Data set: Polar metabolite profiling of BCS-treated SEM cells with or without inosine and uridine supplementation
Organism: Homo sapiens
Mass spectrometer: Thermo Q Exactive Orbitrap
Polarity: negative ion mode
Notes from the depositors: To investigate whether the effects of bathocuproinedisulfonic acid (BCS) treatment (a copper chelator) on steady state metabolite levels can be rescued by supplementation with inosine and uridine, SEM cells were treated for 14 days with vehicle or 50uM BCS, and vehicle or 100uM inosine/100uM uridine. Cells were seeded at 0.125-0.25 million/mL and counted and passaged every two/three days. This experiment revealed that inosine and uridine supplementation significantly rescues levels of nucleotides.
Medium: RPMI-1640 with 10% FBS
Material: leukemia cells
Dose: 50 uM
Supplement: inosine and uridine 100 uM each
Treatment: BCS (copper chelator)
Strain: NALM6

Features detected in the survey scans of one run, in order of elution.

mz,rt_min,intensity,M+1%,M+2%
152.997,0.08,2.8e4,-,-
128.037,0.10,1.2e6,-,-
282.280,0.12,3.2e4,-,-
220.179,0.14,7.3e4,-,-
173.830,0.14,5.1e4,-,-
249.150,0.14,3.0e4,-,-
295.207,0.14,2.7e4,-,-
163.114,0.16,4.7e5,-,-
112.989,0.16,1.6e5,-,-
197.997,0.16,3.5e4,-,-
312.008,0.16,3.2e4,-,-
249.977,0.18,4.3e4,-,-
132.931,0.18,3.4e4,-,-
346.872,0.20,3.8e4,-,-
348.869,0.20,3.5e4,-,-
269.101,0.20,3.5e4,-,-
155.019,0.22,2.7e4,-,-
190.016,0.22,2.6e4,-,-
128.037,0.26,1.2e6,-,-
170.029,0.26,2.9e4,-,-
149.037,0.28,3.1e4,-,-
274.880,0.28,2.6e4,-,-
112.989,0.30,1.3e5,-,-
380.863,0.30,2.7e4,-,-
309.101,0.34,2.7e4,-,-
113.062,0.36,2.6e4,-,-
139.977,0.38,2.9e4,-,-
707.144,0.38,2.7e4,-,-
264.160,0.40,2.6e4,-,-
128.037,0.44,1.1e6,-,-
396.970,0.44,9.1e4,-,-
125.901,0.44,3.6e4,-,-
129.021,0.50,6.1e5,-,-
112.989,0.50,1.4e5,-,-
123.021,0.50,2.9e4,-,-
471.118,0.50,2.9e4,-,-
206.047,0.52,2.7e4,-,-
139.011,0.54,3.3e4,-,-
94.984,0.54,2.8e4,-,-
135.058,0.56,2.6e4,-,-
141.022,0.60,5.1e4,-,-
118.024,0.60,2.8e4,-,-
211.984,0.62,2.9e4,-,-
134.037,0.68,4.6e4,-,-
438.966,0.68,2.9e4,-,-
148.053,0.68,2.8e4,-,-
199.135,0.70,2.9e4,-,-
143.917,0.70,2.9e4,-,-
89.024,0.72,5.1e5,-,-
106.042,0.72,1.9e5,-,-
120.058,0.72,3.2e4,-,-
136.053,0.72,3.0e4,-,-
84.951,0.72,2.9e4,-,-
170.981,0.72,2.6e4,-,-
80.965,0.74,9.4e5,-,-
112.989,0.74,1.4e5,-,-
173.047,0.74,2.6e4,-,-
190.017,0.76,2.7e4,-,-
192.031,0.76,2.6e4,-,-
128.037,0.80,1.1e6,-,-
767.547,0.80,2.7e4,-,-
105.990,0.80,2.6e4,-,-
166.958,0.82,2.7e4,-,-
213.150,0.84,2.8e4,-,-
124.005,0.86,4.1e4,-,-
365.009,0.86,4.1e4,-,-
77.970,0.86,2.8e4,-,-
155.019,0.86,2.6e4,-,-
328.184,0.88,2.7e4,-,-
138.021,0.90,5.4e5,-,-
112.989,0.90,1.5e5,-,-
139.011,0.90,4.4e4,-,-
80.965,0.92,1.1e6,-,-
138.021,0.94,6.2e5,-,-
210.973,0.94,2.9e4,-,-
488.962,0.94,2.7e4,-,-
530.465,0.96,3.3e4,-,-
200.003,0.96,3.1e4,-,-
113.062,0.96,2.8e4,-,-
224.057,0.96,2.6e4,-,-
396.970,1.00,1.1e5,-,-
111.058,1.00,3.4e4,-,-
94.984,1.00,2.9e4,-,-
333.019,1.02,3.5e4,-,-
130.994,1.02,2.8e4,-,-
152.048,1.02,2.8e4,-,-
190.017,1.02,2.8e4,-,-
297.883,1.02,2.6e4,-,-
129.021,1.04,6.1e5,-,-
216.993,1.04,2.6e4,-,-
283.191,1.06,3.4e4,-,-
223.029,1.06,2.9e4,-,-
295.885,1.06,2.6e4,-,-
89.024,1.08,5.5e5,-,-
309.101,1.08,3.0e4,-,-
119.036,1.08,2.8e4,-,-
170.083,1.08,2.6e4,-,-
767.546,1.10,2.9e4,-,-
215.093,1.12,2.7e4,-,-
337.184,1.12,2.6e4,-,-
141.022,1.14,4.6e4,-,-
314.887,1.14,2.9e4,-,-
295.137,1.16,2.6e4,-,-
94.977,1.20,3.0e4,-,-
190.017,1.20,2.7e4,-,-
141.022,1.22,5.3e4,-,-
128.012,1.22,2.6e4,-,-
394.944,1.24,3.5e4,-,-
216.052,1.24,2.7e4,-,-
190.037,1.24,2.6e4,-,-
126.987,1.26,3.0e4,-,-
365.975,1.26,3.0e4,-,-
294.982,1.28,2.7e4,-,-
394.938,1.30,5.0e4,-,-
194.047,1.30,2.7e4,-,-
153.993,1.30,2.6e4,-,-
207.140,1.30,2.6e4,-,-
293.140,1.32,3.2e4,-,-
169.088,1.32,2.8e4,-,-
112.989,1.36,1.6e5,-,-
249.150,1.36,3.8e4,-,-
139.977,1.36,3.2e4,-,-
168.083,1.36,2.8e4,-,-
161.047,1.36,2.7e4,-,-
440.872,1.36,2.6e4,-,-
80.965,1.38,1.1e6,-,-
124.005,1.38,3.4e4,-,-
97.041,1.38,3.1e4,-,-
241.145,1.38,2.9e4,-,-
120.058,1.38,2.8e4,-,-
106.042,1.40,1.7e5,-,-
279.233,1.40,3.1e4,-,-
170.981,1.40,2.9e4,-,-
110.037,1.40,2.8e4,-,-
309.916,1.40,2.7e4,-,-
129.021,1.42,5.8e5,-,-
169.015,1.42,3.2e4,-,-
139.011,1.42,3.1e4,-,-
159.104,1.42,3.1e4,-,-
111.058,1.42,2.6e4,-,-
145.088,1.44,2.9e4,-,-
123.021,1.44,2.6e4,-,-
197.098,1.44,2.6e4,-,-
157.052,1.48,3.5e4,-,-
155.073,1.48,3.2e4,-,-
337.184,1.48,2.6e4,-,-
201.114,1.50,4.1e4,-,-
143.036,1.50,3.5e4,-,-
242.961,1.50,3.1e4,-,-
285.271,1.50,2.9e4,-,-
328.184,1.50,2.9e4,-,-
179.996,1.52,2.8e4,-,-
251.096,1.52,2.7e4,-,-
184.962,1.52,2.7e4,-,-
94.984,1.54,2.8e4,-,-
112.989,1.56,1.4e5,-,-
132.058,1.56,5.3e4,-,-
105.990,1.56,3.4e4,-,-
352.322,1.56,3.1e4,-,-
136.053,1.56,3.0e4,-,-
143.917,1.56,2.6e4,-,-
380.977,1.58,3.6e4,-,-
141.022,1.60,5.3e4,-,-
135.046,1.60,3.1e4,-,-
211.098,1.60,2.7e4,-,-
790.941,1.62,7.5e4,-,-
380.906,1.62,2.9e4,-,-
458.909,1.64,4.7e4,-,-
139.011,1.64,3.8e4,-,-
199.135,1.64,3.4e4,-,-
396.970,1.66,9.5e4,-,-
488.962,1.66,2.9e4,-,-
141.093,1.66,2.8e4,-,-
283.192,1.66,2.8e4,-,-
215.093,1.66,2.8e4,-,-
624.942,1.69,8.7e4,-,-
791.944,1.69,3.6e4,-,-
239.060,1.69,2.6e4,-,-
410.996,1.71,1.6e5,-,-
228.161,1.71,9.0e4,-,-
382.965,1.71,7.2e4,-,-
639.958,1.71,6.5e4,-,-
416.292,1.73,7.7e4,-,-
338.973,1.73,5.0e4,-,-
865.508,1.75,8.5e5,57,-
843.523,1.75,2.3e5,-,-
797.537,1.75,1.6e5,-,-
87.619,1.75,7.5e4,-,-
258.008,1.75,7.1e4,-,-
819.521,1.77,1.2e6,47,-
867.521,1.77,5.2e5,44,-
841.508,1.77,3.5e5,43,-
775.553,1.77,2.3e5,-,-
112.989,1.77,1.7e5,-,-
791.491,1.77,1.5e5,-,-
393.769,1.77,1.2e5,-,-
911.568,1.77,1.2e5,-,-
845.538,1.77,1.2e5,-,-
719.489,1.77,8.9e4,-,-
834.532,1.79,1.1e6,67,-
473.282,1.79,4.0e5,-,-
534.301,1.79,3.5e5,-,-
482.756,1.79,1.7e5,-,-
456.274,1.79,1.6e5,-,-
654.304,1.81,1.7e6,36,-
747.521,1.81,1.3e6,-,-
484.305,1.81,1.1e6,-,-
326.188,1.83,9.6e5,-,-
857.524,1.83,5.8e5,-,-
768.553,1.83,4.3e5,-,-
774.541,1.83,4.2e5,-,-
98.398,1.83,3.3e5,-,-
748.530,1.85,1.3e6,29,-
265.148,1.85,1.3e6,-,-
722.516,1.85,1.1e6,-,-
764.528,1.85,1.1e6,52,-
847.595,1.85,8.2e5,-,-
793.547,1.85,6.8e5,-,-
745.505,1.85,2.9e5,-,-
821.578,1.87,1.7e6,-,-
281.249,1.87,1.2e6,-,-
870.590,1.87,1.1e6,51,-
241.218,1.87,9.0e5,-,-
843.564,1.87,7.2e5,-,-
530.035,1.89,1.7e6,-,-
884.542,1.89,1.3e6,-,-
297.153,1.89,1.2e6,-,-
154.997,1.89,6.1e5,-,-
888.569,1.89,6.1e5,-,-
228.205,1.89,5.9e5,-,-
156.997,1.89,4.9e5,-,-
106.995,1.89,4.3e5,-,-
108.004,1.89,4.2e5,-,-
422.758,1.89,4.0e5,-,-
284.259,1.89,4.0e5,-,-
795.560,1.89,4.0e5,-,-
866.559,1.89,3.5e5,-,-
828.577,1.89,3.0e5,-,-
846.592,1.91,1.7e6,-,-
792.543,1.91,1.4e6,-,-
836.549,1.91,1.0e6,-,-
447.135,1.91,6.6e5,-,-
269.131,1.91,5.6e5,-,-
743.545,1.91,4.0e5,-,-
868.576,1.93,1.0e6,-,-
482.254,1.93,9.7e5,61,-
279.160,1.93,7.8e5,-,-
863.569,1.93,6.2e5,-,-
826.563,1.93,5.8e5,-,-
838.564,1.93,5.7e5,-,-
363.978,1.93,5.1e5,-,-
309.173,1.93,3.3e5,-,-
812.547,1.95,9.7e5,58,-
423.043,1.95,7.6e5,-,-
334.001,1.95,6.8e5,-,-
815.031,1.95,5.8e5,-,-
738.510,1.95,5.0e5,-,-
94.335,1.95,3.9e5,-,-
124.000,1.96,1.4e6,-,-
818.559,1.96,1.3e6,55,-
842.560,1.96,1.3e6,-,-
822.581,1.96,6.8e5,-,-
837.553,1.96,6.4e5,-,-
225.011,1.96,5.9e5,-,-
154.963,1.96,4.4e5,-,-
394.006,1.96,3.9e5,-,-
862.558,1.96,3.9e5,-,-
135.031,1.98,1.5e6,-,-
382.998,1.98,1.3e6,-,-
226.007,1.98,1.1e6,-,-
786.533,1.98,1.0e6,52,-
185.970,1.98,1.0e6,-,-
248.080,1.98,1.0e6,-,-
760.518,1.98,9.4e5,-,-
844.574,1.98,8.2e5,-,-
306.968,1.98,5.0e5,-,-
98.398,1.98,3.5e5,-,-
212.003,2.00,1.9e6,-,-
94.113,2.00,1.7e6,-,-
305.019,2.00,1.5e6,-,-
878.976,2.00,1.4e6,43,-
290.990,2.00,1.3e6,-,-
375.249,2.00,9.6e5,-,-
122.992,2.00,9.2e5,-,-
438.991,2.00,7.9e5,-,-
848.605,2.00,7.1e5,-,-
106.996,2.00,7.0e5,-,-
348.037,2.00,6.8e5,-,-
150.016,2.00,6.7e5,-,-
316.011,2.00,5.7e5,-,-
289.024,2.00,5.4e5,-,-
182.029,2.00,4.4e5,-,-
253.217,2.00,4.3e5,-,-
230.995,2.00,4.0e5,-,-
164.019,2.00,4.0e5,-,-
241.073,2.00,3.8e5,-,-
422.761,2.02,1.4e6,-,-
257.989,2.02,1.3e6,-,-
105.752,2.02,1.3e6,-,-
318.998,2.02,1.3e6,-,-
168.967,2.02,1.3e6,-,-
426.987,2.02,1.3e6,-,-
94.753,2.02,1.2e6,-,-
135.987,2.02,1.0e6,-,-
94.336,2.02,6.7e5,-,-
229.986,2.02,6.3e5,-,-
485.992,2.02,6.1e5,-,-
868.987,2.02,5.6e5,-,-
227.998,2.02,4.0e5,-,-
94.226,2.04,1.7e6,-,-
128.037,2.04,1.5e6,-,-
735.175,2.04,1.2e6,31,-
378.804,2.04,1.1e6,-,-
547.962,2.04,1.1e6,-,-
179.018,2.04,1.0e6,-,-
108.004,2.04,9.6e5,-,-
689.155,2.04,7.9e5,-,-
750.549,2.04,6.9e5,-,-
340.203,2.04,5.0e5,-,-
763.564,2.06,1.4e6,47,-
742.542,2.06,1.0e6,-,-
861.555,2.06,9.5e5,-,-
749.192,2.06,7.7e5,68,-
798.252,2.06,6.5e5,-,-
869.579,2.06,5.8e5,-,-
288.016,2.06,4.9e5,-,-
485.049,2.06,4.7e5,-,-
94.995,2.06,4.3e5,-,-
152.986,2.08,1.3e6,-,-
251.096,2.08,1.2e6,-,-
426.998,2.08,1.2e6,-,-
153.994,2.08,9.6e5,-,-
337.012,2.08,8.5e5,-,-
422.769,2.08,7.8e5,-,-
378.814,2.08,7.6e5,-,-
391.024,2.08,7.6e5,-,-
794.557,2.08,6.7e5,-,-
154.998,2.08,5.6e5,-,-
224.166,2.08,4.2e5,-,-
85.004,2.08,3.0e5,-,-
171.140,2.10,1.4e6,-,-
199.171,2.10,1.2e6,-,-
274.003,2.10,9.8e5,-,-
321.002,2.10,5.0e5,-,-
767.547,2.12,1.1e6,-,-
226.007,2.14,7.0e5,-,-
254.698,2.14,6.8e5,-,-
506.978,2.14,5.1e5,-,-
210.042,2.16,1.1e6,-,-
350.016,2.16,6.0e5,-,-
498.289,2.16,5.9e5,-,-
138.003,2.16,3.1e5,-,-
682.014,2.17,1.3e6,-,-
379.199,2.17,6.0e5,-,-
378.806,2.17,5.8e5,-,-
757.099,2.17,4.6e5,-,-
673.369,2.17,4.5e5,-,-
448.306,2.17,4.3e5,-,-
340.203,2.17,3.9e5,-,-
795.561,2.17,3.8e5,-,-
269.139,2.17,3.5e5,-,-
761.421,2.17,3.4e5,-,-
585.314,2.17,2.7e5,-,-
312.291,2.17,2.5e5,-,-
143.109,2.19,1.5e6,-,-
205.160,2.19,1.2e6,-,-
289.102,2.19,1.2e6,-,-
738.511,2.19,4.1e5,-,-
746.515,2.19,3.3e5,-,-
845.579,2.19,2.9e5,-,-
225.150,2.19,2.8e5,-,-
226.108,2.19,2.1e5,-,-
212.076,2.21,1.6e6,-,-
346.050,2.21,5.4e5,-,-
717.394,2.21,5.1e5,-,-
871.594,2.21,3.8e5,-,-
629.341,2.21,3.2e5,-,-
316.010,2.21,2.9e5,-,-
96.977,2.21,2.7e5,-,-
244.017,2.21,1.7e5,-,-
221.082,2.23,8.0e5,-,-
226.182,2.23,5.8e5,-,-
173.119,2.23,5.2e5,-,-
185.119,2.23,3.7e5,-,-
749.537,2.23,3.2e5,-,-
344.036,2.23,1.9e5,-,-
277.145,2.23,1.7e5,-,-
171.104,2.25,1.0e6,-,-
129.094,2.25,1.0e6,-,-
277.010,2.25,2.7e5,-,-
888.570,2.25,2.2e5,-,-
237.125,2.25,2.0e5,-,-
165.042,2.27,1.0e6,-,-
716.526,2.27,4.0e5,-,-
849.610,2.27,3.9e5,-,-
743.545,2.27,3.3e5,-,-
201.114,2.27,3.1e5,-,-
94.996,2.27,2.3e5,-,-
306.967,2.27,2.2e5,-,-
214.146,2.29,1.8e6,11,-
